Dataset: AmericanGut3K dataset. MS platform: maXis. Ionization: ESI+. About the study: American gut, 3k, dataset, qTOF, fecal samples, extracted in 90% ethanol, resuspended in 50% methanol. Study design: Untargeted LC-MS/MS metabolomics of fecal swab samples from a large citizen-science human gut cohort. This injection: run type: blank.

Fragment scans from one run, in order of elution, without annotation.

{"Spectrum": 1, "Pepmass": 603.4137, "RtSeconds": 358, "Mz": [603.4092, 600.4479, 578.2092, 512.1752, 489.3038, 418.2419, 271.1029, 234.1712, 186.9990, 145.0183], "abundance": [1000, 73, 87, 67, 64, 73, 64, 73, 76, 82]}

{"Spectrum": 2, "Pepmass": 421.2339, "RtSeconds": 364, "Mz": [421.2401, 401.3243, 331.2129, 322.1409, 278.8875, 275.0688, 222.0535, 219.0225, 135.1026, 87.0435], "abundance": [1000, 83, 57, 70, 80, 83, 80, 61, 80, 141]}

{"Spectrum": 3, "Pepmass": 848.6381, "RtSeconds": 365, "Mz": [811.9081, 804.7540, 426.8998, 425.2897, 369.0705, 237.1380, 209.0037, 179.0179, 176.1364, 99.0830], "abundance": [595, 567, 676, 676, 811, 541, 622, 541, 1000, 676]}

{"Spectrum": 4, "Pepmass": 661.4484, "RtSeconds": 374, "Mz": [661.4493, 577.7145, 546.9297, 543.3322, 536.9257, 501.0026, 382.8157, 315.0706, 264.0672, 163.0820], "abundance": [1000, 91, 78, 94, 69, 103, 75, 72, 97, 78]}

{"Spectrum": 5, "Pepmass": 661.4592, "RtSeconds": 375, "Mz": [659.4731, 658.4818, 622.8610, 619.4327, 480.9929, 405.0244, 351.2297, 324.8221, 165.0170, 89.0614], "abundance": [708, 646, 667, 667, 479, 791, 771, 542, 500, 1000]}

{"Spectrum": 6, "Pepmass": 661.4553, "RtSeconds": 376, "Mz": [661.4480, 658.9109, 658.4556, 622.4010, 619.3951, 540.0072, 500.7379, 464.2230, 337.1942, 180.8949], "abundance": [1000, 55, 49, 52, 84, 52, 57, 60, 68, 65]}

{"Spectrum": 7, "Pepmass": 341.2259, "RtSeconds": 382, "Mz": [341.2250, 327.2012, 321.2203, 296.8158, 240.2305, 139.1102, 103.0418, 95.0826], "abundance": [1000, 58, 82, 55, 67, 96, 85, 64]}

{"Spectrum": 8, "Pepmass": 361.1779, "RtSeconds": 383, "Mz": [361.1765, 359.3778, 359.1941, 342.2496, 330.8608, 303.1426, 220.9050, 209.1226, 131.0481, 123.1170], "abundance": [1000, 80, 114, 50, 40, 46, 64, 34, 68, 106]}

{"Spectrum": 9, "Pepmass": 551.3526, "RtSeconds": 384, "Mz": [551.3550, 549.3909, 548.3728, 524.1285, 437.2027, 369.2793, 320.1817, 291.8855, 215.0307, 152.9500], "abundance": [1000, 99, 73, 96, 64, 68, 106, 68, 73, 66]}

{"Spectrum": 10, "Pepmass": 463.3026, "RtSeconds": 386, "Mz": [463.3055, 461.2829, 418.7021, 407.1576, 196.1202, 171.0795, 80.9457], "abundance": [1000, 69, 64, 55, 52, 113, 99]}

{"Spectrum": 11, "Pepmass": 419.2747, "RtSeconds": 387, "Mz": [419.2778, 417.2421, 403.2847, 340.0563, 326.8135, 313.1216, 283.1836, 183.0771, 153.0484, 105.0663], "abundance": [1000, 130, 74, 77, 57, 60, 154, 67, 77, 114]}

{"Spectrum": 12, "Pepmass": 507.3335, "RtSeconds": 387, "Mz": [505.1639, 504.9716, 487.7437, 468.2642, 441.2548, 422.1913, 421.2281, 357.2600, 191.0604, 135.0445], "abundance": [800, 933, 567, 600, 600, 633, 1000, 600, 867, 867]}
